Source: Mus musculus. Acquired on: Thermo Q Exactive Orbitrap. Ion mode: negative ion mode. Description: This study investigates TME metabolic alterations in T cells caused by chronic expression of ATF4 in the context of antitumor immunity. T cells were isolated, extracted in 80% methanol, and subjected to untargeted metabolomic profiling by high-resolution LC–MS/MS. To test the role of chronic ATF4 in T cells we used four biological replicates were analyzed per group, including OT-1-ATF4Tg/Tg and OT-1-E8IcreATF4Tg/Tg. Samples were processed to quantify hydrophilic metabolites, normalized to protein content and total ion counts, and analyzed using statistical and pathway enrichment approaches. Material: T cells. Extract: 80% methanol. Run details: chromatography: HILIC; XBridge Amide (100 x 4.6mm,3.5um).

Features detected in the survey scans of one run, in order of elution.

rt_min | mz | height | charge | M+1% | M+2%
6.40 | 214.9083 | 3.3e4 | - | - | -
6.40 | 198.9543 | 2.9e4 | - | - | -
6.40 | 129.8930 | 2.6e4 | - | - | -
6.43 | 338.9489 | 2.4e4 | - | - | -
6.49 | 89.0475 | 1.0e5 | - | - | -
6.49 | 88.9373 | 7.9e4 | - | - | -
6.49 | 146.8757 | 3.1e4 | - | - | -
6.49 | 443.9898 | 2.8e4 | - | - | -
6.52 | 129.0193 | 9.4e4 | - | - | -
6.52 | 89.0341 | 4.7e4 | - | - | -
6.52 | 156.0433 | 3.7e4 | - | - | -
6.52 | 112.0516 | 3.1e4 | - | - | -
6.52 | 76.0122 | 2.6e4 | - | - | -
6.55 | 156.1030 | 2.7e4 | - | - | -
6.55 | 200.9314 | 2.7e4 | - | - | -
6.58 | 783.6744 | 3.5e4 | - | - | -
6.58 | 544.4899 | 3.5e4 | - | - | -
6.58 | 480.6563 | 3.4e4 | - | - | -
6.58 | 129.0518 | 3.4e4 | - | - | -
6.58 | 433.4921 | 2.6e4 | - | - | -
6.58 | 413.9798 | 2.5e4 | - | - | -
6.60 | 128.0301 | 2.1e5 | - | - | -
6.60 | 128.0283 | 6.8e4 | - | - | -
6.60 | 91.0308 | 3.8e4 | - | - | -
6.60 | 302.0660 | 3.3e4 | - | - | -
6.63 | 490.4891 | 1.1e5 | - | - | -
6.63 | 694.0047 | 8.1e4 | - | - | -
6.63 | 553.3244 | 4.9e4 | - | - | -
6.63 | 151.0234 | 4.6e4 | - | - | -
6.63 | 446.6529 | 4.5e4 | - | - | -
6.63 | 425.6562 | 4.4e4 | - | - | -
6.63 | 410.6522 | 4.0e4 | - | - | -
6.63 | 569.9940 | 3.9e4 | - | - | -
6.63 | 275.4808 | 3.5e4 | - | - | -
6.63 | 543.4922 | 3.5e4 | - | - | -
6.63 | 479.9901 | 3.5e4 | - | - | -
6.63 | 493.4842 | 3.2e4 | - | - | -
6.63 | 767.3405 | 3.1e4 | - | - | -
6.63 | 339.9475 | 2.4e4 | - | - | -
6.63 | 125.0244 | 2.3e4 | - | - | -
6.66 | 303.9795 | 2.7e5 | - | - | -
6.66 | 246.9821 | 2.2e5 | - | - | -
6.66 | 194.0589 | 1.5e5 | - | - | -
6.66 | 80.9751 | 1.4e5 | - | - | -
6.66 | 332.4782 | 1.1e5 | - | - | -
6.66 | 428.3197 | 8.8e4 | - | - | -
6.66 | 838.0136 | 8.3e4 | - | - | -
6.66 | 427.6538 | 8.2e4 | - | - | -
6.66 | 694.6705 | 7.9e4 | - | - | -
6.66 | 438.4847 | 6.2e4 | - | - | -
6.66 | 697.3332 | 5.5e4 | - | - | -
6.66 | 492.4862 | 5.1e4 | - | - | -
6.66 | 784.3408 | 4.9e4 | - | - | -
6.66 | 551.3263 | 4.5e4 | - | - | -
6.66 | 216.9053 | 4.4e4 | - | - | -
6.66 | 359.9784 | 4.3e4 | - | - | -
6.66 | 180.0433 | 4.1e4 | - | - | -
6.66 | 231.9523 | 4.0e4 | - | - | -
6.66 | 458.9949 | 3.7e4 | - | - | -
6.66 | 659.9985 | 2.9e4 | - | - | -
6.69 | 250.9763 | 2.5e5 | - | - | -
6.69 | 499.6555 | 1.8e5 | - | - | -
6.69 | 463.9877 | 1.8e5 | - | - | -
6.69 | 382.4860 | 1.3e5 | - | - | -
6.69 | 358.9798 | 1.3e5 | - | - | -
6.69 | 305.9766 | 1.3e5 | - | - | -
6.69 | 411.9829 | 1.0e5 | 1 | 29 | -
6.69 | 500.9866 | 9.6e4 | - | - | -
6.69 | 496.9931 | 9.5e4 | - | - | -
6.69 | 491.4876 | 9.1e4 | - | - | -
6.69 | 146.9669 | 9.1e4 | - | - | -
6.69 | 381.4873 | 8.9e4 | - | - | -
6.69 | 166.0591 | 7.9e4 | - | - | -
6.69 | 426.9875 | 7.9e4 | - | - | -
6.69 | 178.9496 | 7.6e4 | - | - | -
6.69 | 516.6575 | 6.2e4 | 3 | 88 | -
6.69 | 445.3217 | 5.7e4 | - | - | -
6.69 | 380.4892 | 5.7e4 | - | - | -
6.69 | 552.6572 | 5.2e4 | - | - | -
6.69 | 426.3220 | 5.1e4 | - | - | -
6.69 | 185.0222 | 4.7e4 | - | - | -
6.69 | 406.9911 | 4.1e4 | - | - | -
6.69 | 519.9857 | 3.5e4 | - | - | -
6.69 | 518.6541 | 3.4e4 | 3 | 121 | -
6.69 | 213.0170 | 3.3e4 | - | - | -
6.69 | 553.9913 | 3.2e4 | - | - | -
6.69 | 641.6650 | 3.0e4 | - | - | -
6.69 | 481.9896 | 2.9e4 | - | - | -
6.69 | 570.9926 | 2.9e4 | - | - | -
6.69 | 152.9960 | 2.5e4 | - | - | -
6.69 | 198.9343 | 2.5e4 | - | - | -
6.72 | 248.9792 | 4.1e5 | - | - | -
6.72 | 301.9824 | 3.9e5 | - | - | -
6.72 | 328.4841 | 3.9e5 | - | - | -
6.72 | 74.9403 | 3.7e5 | - | - | -
6.72 | 108.9197 | 3.5e5 | - | - | -
6.72 | 462.9892 | 3.3e5 | - | - | -
6.72 | 106.9227 | 3.2e5 | - | - | -
6.72 | 355.9845 | 3.2e5 | - | - | -
6.72 | 354.9859 | 3.1e5 | - | - | -
6.72 | 356.9829 | 3.1e5 | - | - | -
6.72 | 331.4796 | 2.4e5 | - | - | -
6.72 | 327.4855 | 2.2e5 | - | - | -
6.72 | 357.9814 | 2.1e5 | - | - | -
6.72 | 199.9702 | 2.0e5 | - | - | -
6.72 | 464.9864 | 2.0e5 | 1 | 41 | 34
6.72 | 91.9668 | 2.0e5 | - | - | -
6.72 | 409.9860 | 1.9e5 | - | - | -
6.72 | 166.0640 | 1.9e5 | - | - | -
6.72 | 500.3213 | 1.7e5 | - | - | -
6.72 | 460.9921 | 1.7e5 | - | - | -
6.72 | 127.9435 | 1.6e5 | - | - | -
6.72 | 489.4905 | 1.6e5 | - | - | -
6.72 | 299.9855 | 1.5e5 | - | - | -
6.72 | 498.3242 | 1.5e5 | - | - | -
6.72 | 461.9902 | 1.4e5 | - | - | -
6.72 | 498.9901 | 1.4e5 | - | - | -
6.72 | 407.9895 | 1.4e5 | - | - | -
6.72 | 383.4842 | 1.3e5 | - | - | -
6.72 | 436.4872 | 1.2e5 | - | - | -
6.72 | 110.9168 | 1.1e5 | - | - | -
6.72 | 353.9873 | 1.1e5 | - | - | -
6.72 | 408.9872 | 1.1e5 | - | - | -
6.72 | 488.4917 | 1.0e5 | - | - | -
6.72 | 198.0538 | 1.0e5 | - | - | -
6.72 | 515.9919 | 1.0e5 | 1 | 55 | 103
6.72 | 127.0169 | 9.9e4 | - | - | -
6.72 | 384.4828 | 9.7e4 | - | - | -
6.72 | 410.9844 | 9.3e4 | 3 | 39 | -
6.72 | 252.9734 | 8.7e4 | - | - | -
6.72 | 435.4892 | 8.1e4 | - | - | -
6.72 | 186.0352 | 7.1e4 | - | - | -
6.72 | 434.4905 | 7.0e4 | - | - | -
6.72 | 693.3392 | 6.8e4 | - | - | -
6.72 | 487.4935 | 6.6e4 | - | - | -
6.72 | 496.3272 | 6.4e4 | - | - | -
6.72 | 228.1240 | 6.1e4 | - | - | -
6.72 | 428.9849 | 6.1e4 | - | - | -
6.72 | 168.0611 | 6.0e4 | - | - | -
6.72 | 352.9888 | 5.7e4 | - | - | -
6.72 | 176.9527 | 5.4e4 | - | - | -
6.72 | 596.4961 | 5.2e4 | - | - | -
6.72 | 766.6755 | 3.8e4 | - | - | -
6.72 | 785.0061 | 3.8e4 | - | - | -
6.72 | 481.3220 | 3.8e4 | - | - | -
6.72 | 515.3270 | 3.8e4 | - | - | -
6.72 | 838.6786 | 3.3e4 | - | - | -
6.72 | 307.9736 | 3.3e4 | - | - | -
6.72 | 405.9921 | 3.2e4 | - | - | -
6.72 | 295.0855 | 3.0e4 | - | - | -
6.72 | 542.4928 | 2.8e4 | - | - | -
6.72 | 112.9824 | 2.6e4 | - | - | -
6.75 | 163.0401 | 2.3e5 | - | - | -
6.75 | 115.0036 | 2.1e5 | - | - | -
6.75 | 129.0193 | 1.9e5 | - | - | -
6.75 | 497.6586 | 1.2e5 | - | - | -
6.75 | 167.0482 | 1.2e5 | - | - | -
6.75 | 206.0821 | 1.1e5 | - | - | -
6.75 | 696.0013 | 8.6e4 | - | - | -
6.75 | 437.4862 | 8.6e4 | - | - | -
6.75 | 208.0746 | 8.6e4 | - | - | -
6.75 | 165.0226 | 8.5e4 | - | - | -
6.75 | 200.0479 | 8.4e4 | - | - | -
6.75 | 695.3364 | 7.8e4 | - | - | -
6.75 | 197.0221 | 7.7e4 | - | - | -
6.75 | 110.9854 | 7.5e4 | - | - | -
6.75 | 302.9808 | 7.1e4 | - | - | -
6.75 | 445.9870 | 6.4e4 | - | - | -
6.75 | 152.0119 | 5.7e4 | - | - | -
6.75 | 263.1166 | 5.7e4 | - | - | -
6.75 | 501.6522 | 5.6e4 | - | - | -
6.75 | 132.0300 | 5.3e4 | - | - | -
6.75 | 513.9953 | 4.7e4 | - | - | -
6.75 | 326.4869 | 4.5e4 | - | - | -
6.75 | 333.4767 | 4.5e4 | - | - | -
6.75 | 169.0452 | 4.4e4 | - | - | -
6.75 | 137.9964 | 4.4e4 | - | - | -
6.75 | 597.4944 | 4.3e4 | - | - | -
6.75 | 202.0455 | 4.3e4 | - | - | -
6.75 | 215.0326 | 4.2e4 | - | - | -
6.75 | 180.9467 | 4.1e4 | - | - | -
6.75 | 201.0323 | 4.0e4 | - | - | -
6.75 | 152.0485 | 4.0e4 | - | - | -
6.75 | 129.0138 | 4.0e4 | - | - | -
6.75 | 128.0107 | 3.7e4 | - | - | -
6.75 | 176.0465 | 3.6e4 | - | - | -
6.75 | 185.0043 | 3.2e4 | - | - | -
6.75 | 214.1085 | 2.7e4 | - | - | -
6.75 | 269.0806 | 2.6e4 | - | - | -
6.75 | 196.9731 | 2.3e4 | - | - | -
6.77 | 146.0458 | 2.2e5 | - | - | -
6.77 | 184.0382 | 2.0e5 | - | - | -
6.77 | 129.0325 | 1.1e5 | - | - | -
6.77 | 211.0722 | 9.1e4 | - | - | -
6.77 | 135.0121 | 8.8e4 | - | - | -
6.77 | 164.0353 | 8.6e4 | - | - | -
6.77 | 288.7781 | 5.6e4 | - | - | -
6.77 | 133.0142 | 5.6e4 | - | - | -
6.77 | 128.0431 | 5.3e4 | - | - | -
6.77 | 82.9722 | 5.2e4 | - | - | -
